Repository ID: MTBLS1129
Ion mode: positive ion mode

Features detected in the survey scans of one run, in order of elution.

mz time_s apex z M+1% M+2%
149.023 515 1.5e4 - - -
121.028 515 3.9e3 - - -
429.241 516 7.6e3 1 25 13
359.243 516 6.3e3 1 19 -
280.098 516 3.2e3 - - -
292.113 516 2.3e3 - - -
229.139 517 9.6e3 - - -
164.116 517 3.1e3 - - -
189.113 518 4.5e3 - - -
280.095 518 3.0e3 - - -
190.107 518 2.7e3 - - -
139.096 518 2.5e3 - - -
236.070 519 5.1e3 - - -
605.442 519 3.7e3 - - -
425.214 519 9.4e3 1 23 -
220.026 519 6.7e3 - - -
401.340 519 5.3e3 1 33 -
768.583 519 3.9e3 - - -
686.432 519 2.3e3 - - -
261.130 520 9.4e3 - - -
306.131 520 2.6e3 - - -
504.359 520 3.7e3 1 46 -
459.301 520 9.0e3 1 29 -
481.283 520 4.3e3 1 29 -
403.242 520 3.8e3 - - -
230.141 520 3.2e3 - - -
550.628 520 1.1e4 1 43 -
359.241 520 5.4e3 - - -
149.082 521 5.0e3 - - -
218.151 521 2.5e3 - - -
472.358 523 2.4e3 - - -
248.055 524 4.5e3 - - -
100.075 524 2.3e3 - - -
280.095 525 2.9e3 - - -
321.314 526 6.3e3 1 26 -
164.120 526 2.8e3 - - -
199.965 527 2.7e3 - - -
577.412 528 3.2e3 - - -
248.055 530 4.4e3 1 15 -
733.555 530 3.5e3 - - -
312.326 530 1.3e4 1 23 -
441.298 532 6.7e3 1 35 -
419.317 532 4.3e3 1 29 -
236.070 532 3.8e3 - - -
163.096 533 3.2e3 - - -
139.096 533 2.5e3 - - -
164.118 534 2.7e3 - - -
166.107 534 5.8e3 - - -
521.511 535 1.1e4 - - -
236.070 536 3.3e3 - - -
139.095 537 2.3e3 - - -
163.096 538 2.8e3 - - -
230.138 539 2.5e3 - - -
354.283 540 2.5e3 - - -
310.312 540 9.7e3 - - -
393.215 540 7.5e3 - - -
316.931 540 6.7e3 - - -
167.993 540 6.6e3 - - -
280.097 540 6.1e3 - - -
264.266 540 2.7e3 - - -
179.063 540 2.5e3 - - -
313.332 540 2.4e3 - - -
754.532 541 4.0e3 - - -
361.238 541 3.4e3 - - -
149.931 541 1.8e4 - - -
139.988 541 6.8e3 - - -
190.958 541 3.2e3 - - -
163.098 541 3.1e3 - - -
807.566 541 2.4e3 - - -
229.143 542 6.4e3 - - -
220.026 542 5.2e3 - - -
455.314 544 2.5e3 1 35 -
139.096 544 2.4e3 - - -
220.026 545 4.8e3 - - -
754.537 546 3.2e3 - - -
754.533 549 2.7e3 - - -
188.957 549 3.4e3 - - -
359.235 555 2.9e3 - - -
185.111 559 4.3e3 - - -
450.290 562 2.6e3 - - -
102.091 563 3.2e3 - - -
218.151 567 2.3e3 - - -
429.369 567 3.0e3 - - -
139.096 568 2.4e3 - - -
332.333 570 1.7e4 - - -
393.213 570 9.1e3 - - -
316.933 570 8.0e3 - - -
141.000 570 7.5e3 - - -
167.992 570 6.3e3 - - -
280.096 570 6.1e3 - - -
179.063 570 3.3e3 - - -
262.131 570 3.0e3 - - -
225.198 570 2.8e3 - - -
122.095 570 2.8e3 - - -
761.589 571 5.6e3 - - -
413.264 571 3.5e3 1 23 -
166.105 571 7.1e3 - - -
220.026 572 5.0e3 - - -
217.104 572 9.4e3 - - -
553.628 574 7.8e3 1 5 -
569.366 574 4.3e3 1 31 21
163.095 574 3.0e3 - - -
230.141 575 2.4e3 - - -
538.342 576 2.3e3 - - -
230.138 577 2.3e3 - - -
620.437 577 3.3e3 - - -
806.564 578 3.0e3 - - -
245.099 580 2.3e3 - - -
538.342 580 2.3e3 - - -
220.026 581 4.6e3 - - -
450.290 582 3.1e3 - - -
236.073 583 4.4e3 - - -
625.391 584 3.1e3 - - -
139.990 584 2.8e3 - - -
761.587 585 3.0e3 - - -
139.986 585 2.4e3 - - -
781.547 585 2.4e3 - - -
429.374 585 3.2e3 1 33 -
806.561 585 2.4e3 - - -
230.141 586 2.5e3 - - -
218.151 586 2.3e3 - - -
220.023 586 5.1e3 - - -
235.043 586 2.8e3 - - -
759.577 586 2.4e3 - - -
450.292 588 2.8e3 - - -
230.144 588 2.4e3 - - -
450.286 589 2.8e3 - - -
806.569 590 2.3e3 - - -
245.099 592 2.3e3 - - -
884.604 592 2.5e3 - - -
230.141 592 2.4e3 - - -
220.026 593 5.1e3 - - -
416.364 594 5.1e3 1 29 -
177.115 595 2.3e3 - - -
783.560 595 2.6e3 - - -
359.243 597 3.9e3 1 22 -
218.151 597 2.6e3 - - -
413.271 598 3.4e3 - - -
230.144 598 2.4e3 - - -
217.104 598 1.1e4 - - -
332.334 600 1.6e4 - - -
310.313 600 9.7e3 - - -
393.209 600 8.3e3 - - -
167.995 600 6.8e3 - - -
280.098 600 5.9e3 - - -
316.929 600 5.4e3 - - -
122.096 600 2.9e3 - - -
124.201 601 3.6e3 - - -
413.265 601 4.3e3 - - -
248.055 601 3.5e3 - - -
406.263 601 3.1e3 - - -
784.578 601 2.7e3 - - -
229.140 602 9.5e3 - - -
230.144 602 2.9e3 - - -
245.099 602 2.6e3 - - -
759.571 602 2.4e3 - - -
450.292 602 3.6e3 - - -
781.552 602 2.7e3 - - -
166.106 602 7.2e3 - - -
664.463 603 2.5e3 - - -
220.026 603 5.5e3 - - -
218.151 603 2.9e3 - - -
806.562 603 2.5e3 - - -
248.059 604 3.3e3 - - -
247.167 604 3.2e3 - - -
620.436 604 4.2e3 - - -
123.091 605 1.4e4 - - -
357.137 605 3.7e3 - - -
139.096 605 2.6e3 - - -
164.117 606 3.2e3 - - -
230.141 606 2.7e3 - - -
722.549 606 8.0e3 1 45 11
236.070 608 5.3e3 - - -
806.571 608 2.4e3 - - -
664.463 608 2.5e3 1 38 -
518.493 609 1.7e4 1 37 11
133.074 609 2.3e3 - - -
532.469 610 1.3e4 1 30 7
218.148 610 2.7e3 - - -
492.476 610 1.0e4 1 34 7
220.023 610 5.1e3 - - -
279.092 610 9.2e3 - - -
190.107 610 2.5e3 - - -
488.357 611 5.0e3 - - -
236.073 613 5.4e3 - - -
761.580 614 2.8e3 - - -
248.055 614 3.4e3 - - -
164.120 614 2.7e3 - - -
220.026 614 5.1e3 - - -
810.594 614 4.1e3 - - -
247.167 614 3.4e3 - - -
809.582 614 2.9e3 - - -
137.107 615 4.1e3 - - -
217.104 615 1.2e4 - - -
236.070 615 5.4e3 - - -
783.567 616 3.6e3 - - -
236.070 621 5.6e3 - - -
230.144 623 2.3e3 - - -
236.073 624 6.0e3 - - -
229.139 625 8.5e3 - - -
